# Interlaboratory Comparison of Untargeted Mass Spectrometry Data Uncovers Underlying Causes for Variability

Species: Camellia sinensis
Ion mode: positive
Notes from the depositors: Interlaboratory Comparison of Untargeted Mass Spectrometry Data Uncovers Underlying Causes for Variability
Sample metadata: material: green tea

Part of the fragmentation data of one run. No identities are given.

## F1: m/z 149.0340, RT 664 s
# m/z|Int.
67.0317|999
88.0056|746
121.0287|615
107.0686|589
81.0681|516
106.9591|490
105.9531|468
95.0908|427
109.1023|364
91.0579|331
93.0759|330
93.0681|292
138.0879|279
93.0352|256
77.0380|253
124.9691|253
108.0469|243
119.0782|243
83.0620|200
133.9747|200
110.0580|194
107.0468|184

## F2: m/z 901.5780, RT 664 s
# m/z|Int.
605.2406|999
623.2499|616
606.2433|381
624.2540|268
625.2579|187
883.5344|185
885.5483|141
607.2460|134
884.5361|133
575.2635|109
591.2602|100
873.5519|76
886.5507|68
609.2670|57
626.2709|47
576.2720|47
593.2350|45
593.2766|41
608.2538|39
622.2406|37
592.2601|35
627.2714|30
867.5411|28
594.2747|28
874.5700|27
545.2147|24
589.2416|22
627.2377|20

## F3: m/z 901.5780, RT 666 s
# m/z|Int.
605.2397|999
623.2494|655
606.2434|411
624.2527|258
625.2615|188
883.5372|178
885.5496|158
607.2480|124
884.5380|118
575.2662|113
591.2611|105
873.5513|97
886.5505|69
609.2684|65
626.2643|58
576.2698|47
592.2621|46
593.2792|42
593.2375|41
874.5622|38
608.2578|35
622.2369|32
627.2534|30
589.2454|28
610.2709|23
867.5364|22
545.2151|20
594.2464|19

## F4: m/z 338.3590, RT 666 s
# m/z|Int.
256.2647|999
321.3166|767
303.3052|738
97.1020|449
83.0862|274
111.1182|265
322.3206|259
149.1329|253
135.1171|251
109.1023|221
95.0867|216
121.1018|189
114.0926|182
257.2685|180
304.3094|171
81.0699|169
128.1089|159
163.1486|152
69.0706|139
125.1342|130
123.1171|126
137.1335|118
125.0972|116
142.1238|111
298.3118|111
100.0769|110
97.0656|109
85.1026|106

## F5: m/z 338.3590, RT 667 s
# m/z|Int.
321.3157|999
303.3049|835
256.2639|557
97.1017|478
83.0860|351
95.0864|302
111.1176|299
135.1178|298
149.1337|294
322.3185|291
114.0923|243
109.1018|242
121.1017|219
128.1086|215
304.3082|198
163.1495|195
81.0704|191
123.1174|176
100.0767|174
125.0968|171
69.0702|168
125.1332|159
142.1235|158
111.0811|130
177.1647|129
139.1133|124
240.2317|123
71.0861|123

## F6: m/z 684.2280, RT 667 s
# m/z|Int.
429.0893|999
430.0896|432
355.0706|422
341.0183|330
431.0871|261
221.0848|227
356.0710|140
342.0174|114
281.0524|101
295.1025|87
357.0676|82
343.0164|64
432.0867|60
207.0334|50
222.0867|43
665.6290|34
666.6356|29
223.0808|28
147.0668|27
489.0596|27
400.9825|26
445.1208|23
266.9977|20
296.1072|20
133.0872|18
282.0530|18
490.0562|16
283.0517|15

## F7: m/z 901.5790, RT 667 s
# m/z|Int.
605.2390|999
623.2509|591
606.2429|416
624.2535|259
885.5481|196
883.5340|187
625.2598|184
884.5374|145
591.2593|129
575.2617|122
607.2462|109
609.2698|103
873.5514|78
886.5492|75
593.2761|73
626.2642|70
576.2687|44
608.2590|43
593.2357|41
874.5547|36
622.2401|33
592.2644|32
610.2766|31
594.2692|28
577.2495|27
867.5391|22
545.2166|22
589.2426|21

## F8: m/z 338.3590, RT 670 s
# m/z|Int.
321.3159|999
303.3054|819
97.1020|473
83.0860|370
135.1178|322
111.1179|301
149.1337|287
95.0863|273
322.3194|255
109.1020|251
114.0922|232
121.1024|232
304.3088|222
128.1076|222
81.0704|200
163.1490|185
100.0768|174
69.0703|173
123.1177|168
142.1235|151
125.0971|151
125.1335|149
156.1393|137
139.1126|132
111.0815|125
85.1021|118
177.1646|116
256.2639|115

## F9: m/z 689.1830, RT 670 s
# m/z|Int.
431.0868|999
433.0858|948
432.0885|776
357.0700|428
283.2640|339
434.0960|309
430.0908|307
429.0898|296
359.0660|232
355.0740|217
356.0677|207
649.4682|201
343.0134|192

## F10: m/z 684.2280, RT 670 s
# m/z|Int.
429.0893|999
355.0708|452
430.0902|433
341.0182|320
431.0874|282
221.0853|252
356.0716|167
281.0508|103
342.0191|92
357.0680|90
295.1053|86
343.0177|65
207.0337|60
432.0882|58
222.0857|52
147.0664|43
223.0831|36
489.0575|33
282.0557|27
665.6259|26
296.1058|26
400.9856|25
490.0603|22
666.6359|19
445.1209|18
73.0478|17
433.0845|17
283.0486|16

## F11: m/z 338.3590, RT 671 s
# m/z|Int.
321.3157|999
303.3054|822
97.1016|454
83.0861|365
135.1176|346
111.1177|333
95.0860|270
114.0923|251
149.1334|248
109.1016|243
256.2632|243
128.1083|230
304.3076|227
163.1492|218
121.1023|214
322.3189|211
81.0709|207
69.0701|170
123.1177|165
125.1332|162
142.1234|155
139.1129|146
125.0964|145
111.0812|139
100.0764|137
156.1387|121
177.1648|119
137.1331|116

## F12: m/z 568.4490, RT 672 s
# m/z|Int.
338.2611|999
476.3653|819
477.3691|351
430.3229|341
145.1022|310
121.1020|301
175.1490|300
147.1173|298
133.1021|296
339.2642|295
119.0862|288
135.1176|253
197.1333|241
209.1323|214
185.1320|210
211.1485|207
173.1328|202
187.1486|195
159.1173|194
157.1017|184
171.1182|176
199.1485|146
223.1486|144
138.1048|142
109.1019|126
186.1395|126
107.0857|123
183.1172|121

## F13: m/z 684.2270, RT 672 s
# m/z|Int.
429.0895|999
355.0702|436
430.0903|424
341.0179|329
431.0880|279
221.0845|252
356.0707|154
281.0515|105
342.0202|99
295.1039|85
357.0705|83
432.0869|74
343.0189|56
222.0853|51
207.0320|50
665.6309|39
489.0568|34
147.0655|34
282.0523|33
400.9830|28
223.0817|28
445.1235|27
296.1042|26
490.0547|21
73.0480|21
266.9996|16
283.0497|16
433.0874|16

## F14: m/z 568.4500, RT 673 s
# m/z|Int.
338.2608|999
476.3650|810
145.1022|325
430.3228|322
477.3683|310
175.1485|296
133.1022|282
339.2653|280
119.0866|277
121.1021|257
147.1169|249
211.1483|227
173.1326|221
197.1333|220
209.1326|218
171.1174|207
135.1174|205
185.1337|202
157.1018|197
187.1489|190
159.1171|189
199.1480|161
201.1647|147
109.1021|140
223.1487|130
183.1185|129
431.3295|123
225.1639|122

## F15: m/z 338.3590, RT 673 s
# m/z|Int.
321.3159|999
303.3054|823
97.1019|500
256.2643|434
83.0862|366
135.1181|322
322.3195|291
95.0862|286
111.1172|275
114.0924|268
109.1019|264
149.1332|251
121.1015|225
128.1080|216
163.1483|203
69.0697|200
125.0972|197
81.0704|185
123.1175|182
100.0766|175
304.3077|166
142.1241|155
125.1328|144
111.0816|143
156.1400|138
139.1123|128
137.1333|123
177.1640|114

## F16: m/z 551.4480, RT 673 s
# m/z|Int.
313.1816|999
175.1487|701
509.5502|540
119.0866|373
145.1016|326
135.1177|310
109.1020|276
159.1190|241
201.1642|234
173.1332|212
133.1023|212
121.1019|207
187.1494|196
510.5482|184
133.0871|176
197.1328|176
533.4170|174
495.2661|174
89.0595|170
157.1012|169
185.1337|156
314.1854|150
223.1515|144
511.4872|132
171.1189|131
161.1342|129
123.1179|123
253.1960|121

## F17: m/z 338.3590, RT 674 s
# m/z|Int.
321.3155|999
303.3051|807
256.2636|702
97.1019|464
83.0865|440
111.1176|316
135.1179|313
149.1334|294
322.3195|282
109.1013|276
121.1026|269
114.0913|254
95.0862|246
304.3073|232
163.1492|193
142.1235|191
81.0707|181
123.1170|172
125.0976|166
69.0701|166
128.1077|159
100.0764|154
125.1336|151
177.1648|149
111.0817|147
85.1024|143
170.1541|139
139.1131|134

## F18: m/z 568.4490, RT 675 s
# m/z|Int.
338.2608|999
476.3658|805
477.3670|339
430.3220|334
147.1171|315
133.1019|301
339.2639|295
119.0870|293
145.1014|288
187.1496|250
175.1495|247
197.1341|221
185.1347|206
135.1181|202
211.1496|202
121.1024|183
157.1016|178
159.1170|177
171.1191|174
223.1488|171
209.1319|165
173.1344|151
201.1640|127
199.1478|121
283.2047|112
183.1177|110
431.3223|109
109.1022|106

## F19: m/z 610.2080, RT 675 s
# m/z|Int.
355.0707|999
356.0711|377
221.0845|235
357.0685|214
281.0515|185
415.0362|69
222.0855|52
282.0528|50
358.0692|46
371.1039|44
489.0557|44
400.9832|41
147.0665|36
267.0003|35
283.0498|28
416.0366|27
577.1260|24
223.0833|23
490.0572|19
578.1255|19
417.0359|18
579.1263|16
491.0539|16
401.9849|15
372.1031|14
355.1251|13
73.0474|12
149.0466|12

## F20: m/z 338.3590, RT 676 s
# m/z|Int.
321.3146|999
303.3052|898
256.2638|551
97.1019|461
83.0864|422
111.1173|413
95.0865|323
135.1181|314
322.3197|297
109.1018|292
149.1338|274
128.1087|266
114.0918|246
163.1491|243
69.0703|229
121.1018|224
81.0701|209
304.3077|208
142.1237|189
123.1187|184
125.1330|167
139.1122|149
226.2186|137
177.1643|132
111.0814|131
85.1022|129
254.2483|127
125.0972|124

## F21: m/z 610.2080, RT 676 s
# m/z|Int.
355.0703|999
356.0709|335
357.0685|214
221.0846|214
281.0515|169
415.0372|60
222.0852|45
282.0528|40
358.0684|40
371.1009|38
489.0560|37
400.9847|36
266.9981|35
283.0497|31
147.0664|31
416.0379|28
577.1274|25
490.0541|24
417.0345|21
223.0816|20
578.1252|18
401.9850|17
372.1033|16
355.1249|15
491.0537|15
579.1208|12
149.0449|11
73.0473|11

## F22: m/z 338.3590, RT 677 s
# m/z|Int.
321.3157|999
303.3053|838
256.2641|535
97.1019|525
83.0861|431
135.1175|370
111.1171|357
95.0864|298
322.3186|272
149.1329|263
114.0914|255
121.1017|238
304.3085|226
128.1074|225
163.1491|209
109.1018|206
100.0771|201
69.0700|197
123.1177|196
81.0702|182
111.0816|177
142.1234|173
125.1333|156
125.0964|155
139.1122|148
156.1383|140
240.2318|128
184.1702|126

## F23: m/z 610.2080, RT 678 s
# m/z|Int.
355.0707|999
356.0712|361
221.0854|238
357.0689|219
281.0519|172
415.0367|65
222.0855|48
282.0515|47
358.0697|46
371.1026|42
489.0575|41
147.0674|39
400.9863|38
267.0005|33
283.0504|30
577.1262|28
416.0365|27
223.0825|27
417.0351|23
490.0595|19
401.9868|16
491.0544|16
73.0476|15
578.1276|14
372.1032|13
355.1247|12
579.1277|11

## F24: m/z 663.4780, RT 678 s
# m/z|Int.
607.3912|999
551.3284|633
608.3951|454
429.0889|297
552.3347|257
341.0180|254
495.2646|218
609.3965|127
355.0698|127
496.2701|63
553.3335|58
221.0855|48
281.0515|25
73.0478|18
147.0651|18
280.2651|17
207.0301|16
266.9993|15
133.0849|14
620.4111|13
149.0439|10
646.6107|10

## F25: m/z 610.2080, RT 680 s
# m/z|Int.
355.0706|999
356.0706|347
221.0849|228
357.0685|219
281.0511|173
415.0370|67
222.0858|58
282.0526|50
358.0690|44
400.9837|43
371.1009|41
267.0002|38
489.0560|35
283.0501|31
147.0665|31
416.0376|30
223.0824|27
577.1261|26
355.1251|23
417.0356|22
490.0583|19
372.1026|17
73.0474|16
491.0544|16
578.1298|15
401.9853|14
579.1225|13
267.9999|10

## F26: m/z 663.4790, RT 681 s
# m/z|Int.
607.3918|999
551.3289|622
608.3936|436
429.0887|290
552.3331|267
341.0175|230
495.2645|209
355.0705|125
609.3961|97
553.3319|55
496.2690|55
221.0850|42
147.0667|25
620.4163|22
73.0467|21
281.0500|18
207.0329|17
647.4211|16
266.9966|13
646.6106|12
497.2797|12
133.0874|11
400.9858|11

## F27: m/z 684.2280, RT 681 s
# m/z|Int.
429.0896|999
355.0699|434
430.0896|434
341.0186|320
431.0874|272
221.0841|234
356.0703|148
281.0529|102
342.0187|101
357.0679|85
295.1037|74
432.0877|71
343.0160|71
207.0325|67
222.0857|47
489.0583|38
665.6263|29
73.0475|28
147.0656|28
223.0837|28
400.9853|26
282.0502|24
296.1030|22
445.1216|21
267.0000|21
283.0522|21
666.6308|19
358.0667|19

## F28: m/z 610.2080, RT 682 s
# m/z|Int.
355.0706|999
356.0708|368
221.0851|231
357.0686|216
281.0516|171
415.0378|71
222.0856|55
282.0523|51
358.0681|47
371.1021|43
400.9854|43
266.9994|39
147.0662|39
489.0553|34
283.0497|31
223.0827|29
416.0365|29
577.1254|27
490.0600|18
417.0356|18
355.1242|18
491.0520|17
372.1023|16
401.9819|15
73.0470|13
578.1254|13
579.1233|13
149.0459|12

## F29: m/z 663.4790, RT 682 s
# m/z|Int.
607.3907|999
551.3295|635
608.3955|477
429.0899|298
552.3340|249
341.0192|226
495.2663|210
355.0701|129
609.3928|100
553.3360|60
496.2719|51
221.0855|50
647.4219|31
147.0669|25
610.3952|23
73.0466|19
281.0545|18
207.0331|17
400.9844|16
648.4320|16
591.3568|14
295.1045|12
439.2045|11
133.0855|10
497.2650|10

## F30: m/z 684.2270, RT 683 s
# m/z|Int.
429.0897|999
355.0710|430
430.0902|423
341.0181|321
431.0874|288
221.0854|240
356.0708|138
357.0685|108
342.0177|106
281.0521|103
295.1039|84
432.0876|76
343.0182|60
222.0865|52
207.0338|49
489.0556|38
147.0666|31
665.6344|28
282.0508|23
267.0004|21
400.9816|21
475.0035|21
73.0468|20
223.0858|20
358.0709|19
133.0851|18
490.0617|17
371.1015|17

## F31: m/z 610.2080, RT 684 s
# m/z|Int.
355.0706|999
356.0711|362
221.0852|230
357.0681|211
281.0514|170
415.0383|73
282.0523|53
222.0860|45
400.9848|43
358.0688|38
489.0567|37
371.1009|36
266.9985|34
147.0671|33
223.0825|30
416.0383|29
283.0486|29
577.1276|26
355.1233|21
417.0358|20
490.0547|19
578.1299|16
372.1028|15
401.9849|15
491.0569|13
579.1277|13
73.0469|12
402.9810|12

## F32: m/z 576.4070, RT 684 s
# m/z|Int.
355.0701|999
356.0712|378
221.0848|256
357.0678|189
267.0021|176
281.0520|166
73.0468|71
133.0872|63
400.9845|62
415.0385|57
222.0863|56
147.0654|42
268.0024|42

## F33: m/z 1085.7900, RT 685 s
# m/z|Int.
1085.7529|999
1085.8575|23
1085.6436|6

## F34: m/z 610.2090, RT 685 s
# m/z|Int.
355.0706|999
356.0710|365
221.0847|230
357.0689|205
281.0514|173
415.0358|68
222.0858|53
282.0514|49
358.0689|46
266.9988|41
371.1018|41
489.0574|39
400.9861|37
147.0669|36
577.1259|27
416.0396|27
223.0827|27
283.0499|26
417.0331|20
355.1246|19
490.0573|18
401.9847|18
372.1034|14
578.1285|14
73.0466|13
402.9837|13
491.0561|13
579.1232|11

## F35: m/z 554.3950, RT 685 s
# m/z|Int.
313.1832|999
89.0606|800

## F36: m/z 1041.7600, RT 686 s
# m/z|Int.
1041.7275|999
1041.8262|30
1041.6244|11

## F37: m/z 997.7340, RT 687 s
# m/z|Int.
997.7006|999
997.7936|27
997.6033|10

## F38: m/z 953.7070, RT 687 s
# m/z|Int.
953.6730|999
953.7664|29
953.5042|8
953.5786|8

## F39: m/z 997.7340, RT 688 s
# m/z|Int.
997.7004|999
997.7982|25
997.6024|9

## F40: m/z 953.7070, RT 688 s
# m/z|Int.
953.6740|999
953.7684|27
953.5868|8
953.5017|6

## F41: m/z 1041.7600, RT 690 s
# m/z|Int.
955.6782|999
956.6783|448
954.6705|178

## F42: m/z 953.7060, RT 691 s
# m/z|Int.
953.6746|999
953.7717|22
953.5093|11
953.5805|7

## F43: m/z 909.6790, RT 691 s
# m/z|Int.
909.6478|999
909.7463|19
910.0536|11
909.5442|7
909.9083|5

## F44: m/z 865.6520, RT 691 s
# m/z|Int.
865.6216|999
865.7129|25
865.5374|7
865.4948|6

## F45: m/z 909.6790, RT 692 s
# m/z|Int.
909.6479|999
909.7463|20
910.0524|11
909.5471|7
909.9077|5

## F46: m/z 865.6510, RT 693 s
# m/z|Int.
865.6218|999
865.7172|18
866.0173|11
865.5179|8

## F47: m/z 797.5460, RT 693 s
# m/z|Int.
519.2925|999
133.0868|636
89.0601|369
177.1127|366

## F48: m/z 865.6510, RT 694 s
# m/z|Int.
641.5107|999
474.8224|857
376.8525|499
642.5181|401
472.8089|324
488.7781|186
278.8794|161
643.4498|147
476.8146|132
572.8032|128
639.4969|116
490.7808|104
643.5145|96
374.8382|91
599.5074|86
530.7098|69
607.3165|68
341.0587|65
374.8212|64
589.4851|61
605.4747|61
587.4730|55
595.4421|52
790.4912|51
797.5046|51
575.5048|50
504.2404|49

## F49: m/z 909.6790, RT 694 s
# m/z|Int.
588.4779|999
127.0387|444
173.0200|388
871.4600|352
718.3871|350
687.3740|340
590.4963|322
633.2296|319
635.6962|312
184.0851|282
872.4704|279
786.5493|276
779.7029|273
740.5048|271
713.3685|256
787.5941|251
575.4960|243
589.4865|242
177.1141|236
601.5239|231
388.7621|223
616.1695|213
587.4666|206
626.0651|206
731.5239|206
707.9423|203
815.3524|200
607.4810|198

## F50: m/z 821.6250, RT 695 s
# m/z|Int.
430.8633|999
332.8853|937
486.7826|461
488.7800|259
388.8039|139
313.2748|129
539.2867|95
390.8004|86
234.9137|86
577.5180|85
584.7567|84
339.2918|82
586.7519|77
550.4806|44
528.8516|43
665.6155|41
544.6953|41
136.9427|34
642.6654|34
578.5296|34
551.4948|32
577.5421|32
314.2710|30
234.9024|27
334.8799|26
550.5013|26
340.2960|26
698.5789|25

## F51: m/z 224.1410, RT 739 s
# m/z|Int.
165.0553|999
121.0662|380
93.0709|346
167.9130|139
166.0576|102
97.9703|101
165.9137|99
185.9027|71
168.9498|70
141.9596|64
79.0533|53
153.9116|52
137.9631|41
169.9071|40
182.9646|39
149.9049|37
95.9758|35
91.0545|31
94.0718|30
113.9641|27
77.0373|25
58.0660|24
101.9485|23
147.9010|23
60.0809|23
122.0710|22
119.0514|18
179.1229|18
